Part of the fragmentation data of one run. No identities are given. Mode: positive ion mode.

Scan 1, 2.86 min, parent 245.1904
m/e	86.1034	116.0541	134.0671	136.0811	144.0497	162.0601	163.0629	172.0131	174.0278	184.0137	190.0213	192.0387	200.0093	202.0220	208.0318	210.0502	218.0173	220.0322	226.0433	228.0576	230.0857	236.0262	238.0427
INTENSITY	10	8	7	5	15	100	7	3	5	3	4	13	3	9	5	20	8	16	4	11	4	6	23

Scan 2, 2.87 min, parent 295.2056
m/e	84.0873	100.0814	102.0979	107.0550	108.0583	121.0713	130.1273	136.0813	149.0656	162.0601	172.1393	173.0291	190.0486	191.0376	206.0443	206.1225	207.1248	208.0592	220.0333	224.0533	226.0507	234.0401	237.1259	252.0487	264.0213	268.0453	270.0414	278.1462	278.1790	279.1803	282.0314	295.2064
INTENSITY	3	4	7	67	3	3	5	3	11	17	3	4	5	3	4	100	11	7	3	8	11	10	3	17	3	5	3	3	61	6	4	6

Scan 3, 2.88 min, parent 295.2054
m/e	84.0868	102.0962	107.0552	108.0585	120.0850	121.0692	130.1296	136.0811	149.0653	161.1134	162.0615	163.0639	164.0755	173.0269	190.0515	191.0380	206.0441	206.1220	207.1251	208.0597	210.0470	224.0521	226.0489	234.0388	238.0425	250.0326	252.0470	264.0210	268.0474	278.0292	278.1793	279.1848	282.0352	295.2025
INTENSITY	6	9	96	8	6	6	8	7	17	9	16	4	3	4	5	5	5	100	12	12	3	8	11	12	5	7	21	4	3	4	72	10	9	5

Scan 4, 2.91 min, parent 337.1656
m/e	84.0858	100.0821	107.0562	110.0713	120.0869	121.0821	129.1084	136.0826	162.0612	164.0779	176.0756	220.0339	228.0554	234.1285	235.1301	236.1340	238.0431	256.0530	264.0237	282.0325
INTENSITY	4	5	3	6	4	4	4	3	11	5	4	3	3	100	10	3	6	6	9	13

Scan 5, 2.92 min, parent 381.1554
m/e	70.0711	72.0885	84.0882	86.0434	86.1006	110.0780	112.0852	116.0774	120.0850	129.1025	136.0787	138.0610	149.0655	150.0627	162.0600	165.0557	171.1523	181.0972	206.1232	216.0941	217.1389	230.1074	234.1287	235.1293	238.0439	240.0884	243.1144	246.1057	260.1109	264.0190	282.0320	286.0967	323.0479	364.1832	379.1888	379.2513
INTENSITY	8	8	15	6	8	15	7	8	9	7	10	7	7	10	56	8	7	6	11	31	7	6	100	16	6	7	6	7	10	7	16	19	6	10	7	7

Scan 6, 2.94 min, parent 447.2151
m/e	117.0396	145.0348	146.0645	147.0506	162.0611	175.0434	177.0596	178.0627	230.0454	282.0335	311.0913
INTENSITY	4	32	3	3	8	9	100	15	4	5	7

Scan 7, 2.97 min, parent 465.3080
m/e	84.0881	86.1018	98.0663	99.0977	100.0818	112.1170	115.0895	122.0764	129.1084	130.0565	130.0921	131.0919	149.0652	162.0620	171.1544	172.1585	201.1649	208.0671	209.1091	220.1332	237.1040	238.0495	239.1174	244.1011	250.1350	282.0338	300.1150	317.2592	336.2275	349.2149	350.2232	366.2447	422.0931	448.2426	462.2243	465.3113
INTENSITY	5	5	5	5	45	6	4	4	10	10	46	5	4	8	31	5	19	7	12	6	12	6	9	5	8	5	4	17	5	14	6	5	4	4	4	100

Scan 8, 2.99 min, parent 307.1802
m/e	70.0724	84.0882	86.1019	95.0648	107.0550	110.0783	112.0925	119.0573	121.0335	128.0749	129.1074	130.0712	130.0909	136.1179	137.0651	143.0866	146.0340	146.0644	147.0489	150.0588	156.0840	160.0317	162.0587	170.1010	202.0248	203.0392	206.1274	220.0358	221.0496	234.1290	238.0435	264.0245	282.0322	301.0956	305.1595	307.1788
INTENSITY	100	9	9	4	7	12	91	4	5	4	10	4	4	8	37	4	8	6	7	4	5	5	6	15	4	32	5	6	36	5	7	4	5	4	11	20

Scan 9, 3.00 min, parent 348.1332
m/e	84.0883	105.0626	120.0887	129.1092	130.0919	132.0501	133.0564	141.1069	155.0878	176.0777	216.1175	239.0855	244.1119	245.1146	248.1436	249.1286	285.0925	300.0140	302.0285	313.0956	328.0082	329.1125	330.1237	331.1252	348.1337
INTENSITY	4	8	3	7	3	53	9	3	4	5	3	5	44	7	19	5	3	5	5	8	3	5	100	11	75

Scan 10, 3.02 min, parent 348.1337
m/e	70.0727	84.0852	86.1035	105.0633	110.0792	129.1071	130.0723	132.0500	133.0547	146.0643	150.0592	155.0872	176.0789	211.0904	216.1194	223.0850	244.1130	245.1162	248.1442	287.1172	300.0167	313.0983	329.1192	330.1228	331.1268	348.1333
INTENSITY	4	3	4	7	4	7	3	53	7	5	6	4	9	3	4	4	35	7	11	3	4	5	9	100	17	85

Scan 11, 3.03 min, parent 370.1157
m/e	84.0499	84.0868	110.0790	120.0867	130.0927	132.0534	136.0832	137.0756	150.0634	153.1080	156.1120	162.0611	176.0850	179.1230	180.1258	182.0869	194.0987	203.0812	203.1261	238.1522	262.1965	263.1961	265.1132	304.2097	305.2118	308.2000	322.2181	324.1924	330.1247	350.2106	351.2124	354.8925	367.2400	368.2000	368.2338	370.1161
INTENSITY	6	16	19	6	11	6	6	16	5	6	5	13	10	100	18	8	11	6	5	5	35	8	5	11	7	15	5	5	9	43	25	5	16	5	9	37

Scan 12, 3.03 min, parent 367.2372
m/e	84.0878	86.1028	110.0745	113.0642	120.0858	121.0708	126.0959	130.0914	132.0507	137.0766	147.0991	150.0619	151.1291	153.1052	162.0606	172.1026	178.1152	179.1231	180.1250	182.0871	186.0950	236.1309	244.1110	246.1157	262.1957	263.1829	281.1537	304.2083	308.2031	330.1217	348.1342	349.1367	349.2243	350.2112	351.2133	367.2378
INTENSITY	16	7	8	4	7	12	5	13	9	9	4	5	5	8	5	6	11	100	9	12	4	4	9	5	29	11	5	13	11	34	24	6	7	91	16	30

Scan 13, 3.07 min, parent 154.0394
m/e	117.0621	118.0695	128.0549	129.0303	129.0518	130.0704	145.0576	146.0647	147.0663
INTENSITY	12	6	100	4	12	7	8	77	9

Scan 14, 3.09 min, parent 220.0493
m/e	103.0610	120.0846	128.0547	129.0578	130.0707	131.0789	132.0502	145.0569	146.0652	147.0694	148.0812	161.1156	162.0603	184.0134	202.0223	217.9908
INTENSITY	3	4	27	5	17	3	5	6	100	8	3	3	4	12	27	3

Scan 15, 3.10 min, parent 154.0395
m/e	104.0588	105.0524	116.0570	117.0633	118.0697	119.0786	128.0550	129.0601	130.0688	132.0514	144.0516	145.0555	146.0654	147.0670
INTENSITY	5	7	4	5	4	3	100	19	10	8	4	10	79	3

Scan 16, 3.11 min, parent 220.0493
m/e	103.0609	107.0545	118.0698	128.0545	129.0575	130.0717	132.0482	146.0652	147.0701	162.0609	184.0112	186.0276	202.0232	210.0511
INTENSITY	4	5	8	29	6	13	9	100	8	4	16	5	28	4

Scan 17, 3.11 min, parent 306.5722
m/e	128.0549	146.0653	147.0688	174.0596	184.0122	186.0278	192.0696	202.0221	204.0386	220.0332	222.0479	230.0170	238.0428	240.0589	248.0270	266.0371	267.0409	284.0486
INTENSITY	9	100	11	4	6	6	9	13	7	17	10	10	21	10	20	35	5	6

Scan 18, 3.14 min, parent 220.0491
m/e	91.0620	107.0532	118.0712	120.0865	128.0554	129.0511	130.0701	132.0496	146.0652	147.0695	156.0606	162.0637	174.0291	184.0122	186.0274	192.0148	192.0390	202.0218	203.0267	204.0357
INTENSITY	3	6	9	3	33	8	10	11	100	8	5	4	6	14	7	4	5	31	5	8

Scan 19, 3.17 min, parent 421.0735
m/e	84.0879	120.0867	136.0780	146.0646	174.0601	186.0272	202.0225	204.0392	214.0513	220.0321	222.0484	230.0172	231.0193	238.0430	240.0583	241.0603	248.0275	249.0316	257.0320	266.0374	267.0425	275.2164	276.2003	284.0470	321.2246	339.2326	340.2327	418.1301	419.1346	421.0750
INTENSITY	3	4	3	13	5	10	6	8	4	8	15	18	3	16	19	3	58	6	4	100	14	5	12	11	8	15	4	9	3	8

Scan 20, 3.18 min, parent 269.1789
m/e	81.0771	91.0604	93.0764	95.0923	105.0759	107.0920	109.0697	109.1068	119.0911	121.1074	131.0912	133.1059	135.0858	145.1070	146.0657	147.1217	149.1003	149.1373	151.1170	159.1226	163.1542	173.1379	175.1167	179.1112	187.1529	191.1477	193.1277	202.0206	207.1433	215.1481	220.0310	233.1599	238.0420	240.0595	248.0293	266.0377
INTENSITY	26	20	52	49	61	57	21	66	49	43	31	100	36	42	22	49	34	21	20	21	22	38	32	58	23	20	32	41	26	19	60	24	65	19	20	49

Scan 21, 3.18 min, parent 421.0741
m/e	72.0879	86.1007	110.0773	116.0759	120.0845	130.0940	136.0787	146.0657	149.0664	163.0453	164.0481	175.0898	186.0284	192.0667	202.0229	204.0381	220.0331	222.0479	230.0182	238.0429	240.0584	248.0280	266.0380	267.0420	273.0686	275.2159	276.1996	284.0463	321.2242	339.2290	359.1223	373.1024	391.1128	418.1352	419.1389	421.0745
INTENSITY	7	4	6	5	9	7	8	17	7	5	5	4	8	5	5	12	14	11	21	14	11	50	100	10	5	4	9	12	6	9	4	4	4	19	6	8

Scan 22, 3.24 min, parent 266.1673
m/e	72.0886	91.0615	93.0783	105.0762	107.0907	119.0895	120.0858	122.0419	129.0769	131.0908	133.1074	137.0651	144.0876	146.0659	147.1223	149.0093	149.0643	149.0966	152.0215	161.0651	161.1376	163.0884	164.0907	176.0793	177.0596	180.0173	189.0546	191.0761	202.0216	203.0732	204.1430	218.0785	219.0708	238.0419	250.0209	253.0840
INTENSITY	22	9	7	7	7	7	24	13	8	8	15	100	9	11	7	10	9	7	15	7	7	10	8	16	24	31	8	27	12	8	15	6	28	9	8	11

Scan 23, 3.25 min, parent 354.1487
m/e	84.0884	110.0770	120.0866	122.0655	124.0827	129.1051	130.0714	131.0743	134.0653	136.0826	146.0648	150.0605	152.0758	154.0899	157.0818	159.0965	159.1189	163.0916	164.0757	175.0924	181.1036	188.0757	207.0800	214.1117	225.0919	249.1057	250.1087	263.1215	267.1174	275.1214	279.1171	280.1238	281.1329	292.1494	293.1330	310.1617
INTENSITY	12	9	9	10	8	7	71	8	34	14	15	100	76	7	8	13	11	46	10	8	25	8	19	9	45	39	7	18	25	38	16	14	45	13	29	8

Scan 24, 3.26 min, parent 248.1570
m/e	84.0877	91.0603	103.0595	104.0679	105.0521	107.0550	110.1018	112.1177	113.0769	119.0555	120.0632	123.0504	129.1438	131.0552	132.0604	154.0838	155.1234	156.1280	178.0839	179.0903	181.0697	182.0771	197.1008	197.1320	207.0851	210.0719	211.0783	225.0955	226.0994	229.2079
INTENSITY	19	11	7	5	4	13	4	23	12	9	12	3	5	15	3	4	61	4	5	9	4	8	7	4	8	18	6	100	13	5

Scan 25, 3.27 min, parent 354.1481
m/e	84.0891	120.0857	122.0683	124.0859	130.0709	131.0748	131.0923	134.0654	136.0819	144.0895	146.0668	150.0610	152.0756	153.0771	154.0912	158.0904	159.0972	163.0918	164.0758	175.0905	181.1010	207.0821	225.0894	249.1062	250.1093	263.1222	266.0362	267.1156	275.1224	279.1186	281.1324	282.1418	292.1507	293.1316	310.1602	354.1531
INTENSITY	14	10	13	8	74	10	8	43	18	9	21	100	99	11	8	12	17	65	18	14	18	24	48	33	11	24	11	27	27	20	30	8	10	22	9	8

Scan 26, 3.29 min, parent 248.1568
m/e	84.0877	91.0604	103.0600	104.0676	107.0550	110.1028	112.1180	113.0764	119.0551	120.0631	129.1441	131.0547	135.0491	153.1079	154.0843	155.1233	156.1265	163.0435	178.0826	179.0891	181.0696	182.0774	197.0990	207.0872	210.0727	211.0772	225.0955	226.0985	229.2072
INTENSITY	14	11	7	7	15	3	23	10	8	8	4	12	4	3	3	55	5	4	4	7	4	6	4	8	16	6	100	13	4

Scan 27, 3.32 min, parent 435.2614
m/e	70.0713	86.1034	88.0459	110.0776	116.0791	120.0864	129.0751	129.1071	130.0898	136.0792	145.0354	150.0672	155.1235	161.1010	162.0636	177.0591	177.1170	178.0650	179.0672	185.1697	199.1113	204.1391	215.1397	223.0312	227.1074	241.0443	249.0829	266.0362	267.0938	285.1071	301.1589	303.1165	304.1204	340.1865	432.2651	433.2732
INTENSITY	13	38	11	11	11	14	11	24	15	12	24	12	13	13	11	39	11	29	12	34	24	35	13	19	40	11	23	11	28	75	13	100	14	11	12	17

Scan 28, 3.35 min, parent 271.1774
m/e	84.0878	103.0601	105.0775	107.0552	108.0578	112.1176	113.0768	119.0538	121.0703	129.1439	132.0621	133.0331	133.0707	134.0781	135.0492	135.0877	147.0499	148.0569	149.0638	150.0729	151.0786	155.1232	156.1256	163.0802	165.0960	191.0743	192.0770	197.1335	201.1151	206.1215	211.0383	212.1812	223.0305	229.2084	241.0422
INTENSITY	18	5	5	100	9	39	11	3	10	8	4	4	7	8	19	5	3	8	5	59	11	55	5	23	32	41	6	4	4	16	5	5	4	5	4

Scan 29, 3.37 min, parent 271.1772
m/e	84.0870	103.0599	107.0549	108.0576	112.1179	113.0763	119.0544	121.0701	129.1431	132.0616	133.0707	134.0748	135.0495	135.0846	148.0573	150.0728	151.0788	155.1230	156.1272	163.0806	165.0962	191.0754	201.1159	206.1229	211.0366	220.0332	229.2084
INTENSITY	13	4	100	5	38	10	4	9	8	4	6	4	20	3	8	54	11	54	8	16	21	40	3	10	3	3	5

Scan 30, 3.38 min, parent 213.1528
m/e	79.0608	81.0770	83.0562	91.0603	93.0762	97.0715	105.0509	107.0913	121.0694	133.1063	135.1224	136.1256	149.1385
INTENSITY	17	3	4	8	27	4	4	15	3	8	100	8	4

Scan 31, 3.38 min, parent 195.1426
m/e	77.0463	79.0608	81.0766	83.0567	91.0601	93.0768	95.0548	95.0908	97.0710	105.0498	105.0756	107.0538	107.0907	117.0753	131.0924	133.1076	135.0490	135.1227	136.1236	147.0677	149.1407
INTENSITY	4	17	6	3	10	32	8	3	5	10	6	4	21	3	4	11	8	100	11	6	3

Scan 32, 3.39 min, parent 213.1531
m/e	79.0612	81.0770	83.0554	91.0601	93.0761	95.0555	95.0920	97.0715	105.0508	105.0757	107.0916	133.1064	135.1223	136.1258	149.1370	195.0963
INTENSITY	18	5	4	11	35	5	3	7	8	6	22	12	100	7	5	3

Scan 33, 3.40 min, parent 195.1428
m/e	77.0464	79.0608	83.0569	91.0611	93.0762	95.0545	105.0499	105.0760	107.0545	107.0920	121.0720	133.1083	135.0492	135.1224	136.1262	147.0682	174.9890
INTENSITY	4	9	5	11	22	4	8	12	8	13	3	10	16	100	9	3	4

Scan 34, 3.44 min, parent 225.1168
m/e	79.0609	81.0735	91.0608	92.0566	93.0759	95.0930	105.0743	107.0560	107.0923	108.0578	109.0701	116.0574	117.0580	119.0919	121.1068	125.0661	131.0921	133.0780	133.1076	135.0702	137.1021	144.0514	145.0543	145.1077	149.0480	149.1002	156.9830	157.0228	161.1085	162.0596	163.0636	164.0676	165.0914	174.9908	176.9852	184.9748
INTENSITY	5	4	12	5	5	6	8	11	6	6	7	11	12	42	9	6	5	5	8	10	20	11	21	4	12	5	9	6	5	42	100	7	4	17	8	21

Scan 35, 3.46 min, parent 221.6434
m/e	92.0568	107.0548	108.0589	116.0560	134.0652	144.0499	148.0446	162.0602	163.0647	206.1220
INTENSITY	4	67	5	8	12	21	9	100	7	14

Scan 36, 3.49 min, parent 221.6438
m/e	93.0777	106.0716	107.0554	108.0545	110.9795	116.0530	120.0919	121.0700	124.0830	134.0652	144.0488	144.0980	148.0420	156.0163	162.0604	163.0619	165.0287	167.9699	185.9799	192.0385	203.9895	206.1208	210.0479
INTENSITY	7	3	61	10	3	6	3	6	7	11	23	3	6	9	100	8	5	3	4	4	5	9	10

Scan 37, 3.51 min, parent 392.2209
m/e	86.0661	86.1037	88.0815	98.1027	99.1043	120.0867	127.1286	132.0862	137.0652	142.1288	155.0920	155.1237	156.1254	166.0906	171.1544	172.1564	178.0908	181.1383	183.1194	187.1508	199.1488	200.1526	227.1451	319.1759	320.1807
INTENSITY	6	22	7	80	8	14	3	4	4	8	3	21	5	5	39	7	4	8	5	3	100	8	5	60	10

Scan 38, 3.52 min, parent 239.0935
m/e	79.0628	84.0885	91.0598	94.0473	107.0544	108.0578	109.0694	110.0751	119.0915	121.1053	122.0420	135.0855	137.0652	138.0693	147.0506	167.0400	171.0362	206.1221	236.1338	237.1442
INTENSITY	7	7	5	6	51	7	5	10	5	5	11	5	100	8	4	5	5	11	12	5

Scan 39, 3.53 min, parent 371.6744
m/e	70.0724	83.0681	84.0505	84.0860	86.1020	93.0513	108.0502	110.0773	111.0621	111.0805	120.0868	121.0491	125.0222	125.0772	127.0388	132.1072	136.0452	139.0566	142.0381	153.0714	154.0707	160.0558	168.0651	170.0329	170.0980	171.0291	178.1384	181.0657	181.1016	182.0826	215.0546	217.1375	218.1400	223.1589	233.1679	245.1327
INTENSITY	17	8	13	3	8	6	4	100	17	4	25	15	6	3	7	4	5	13	17	50	10	3	4	6	15	9	7	18	8	3	4	87	11	4	8	36

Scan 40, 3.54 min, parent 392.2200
m/e	86.1026	88.0815	98.1025	107.0543	109.1079	116.0756	120.0868	121.1049	129.1114	136.0802	150.0587	155.1252	164.0722	166.0908	169.1382	171.1539	176.0868	177.0570	181.1332	191.0806	199.1481	200.1510	217.1286	228.0532	235.1217	239.0724	247.0816	249.0878	259.0879	285.1295	297.1327	301.1299	319.1760	320.1803	321.1826	333.1919
INTENSITY	13	6	33	4	3	6	14	4	3	5	4	7	4	5	4	11	3	3	3	3	34	9	3	6	9	4	3	4	3	5	4	3	100	16	4	3

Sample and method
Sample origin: Mus musculus
MS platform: impact
Method: LC-MS C18 positive ESI, maXis Impact
Time: day 49 post-infection
Material: feces
Treatment: Trypanosoma cruzi infection (CL+Luc)
Infection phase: post
Extract: 50% methanol
Health: Chagas disease (infected)
Latitude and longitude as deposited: 32.84 N, 117.26 W
Keywords: Chagas, fecal, Trypanosoma cruzi
MassIVE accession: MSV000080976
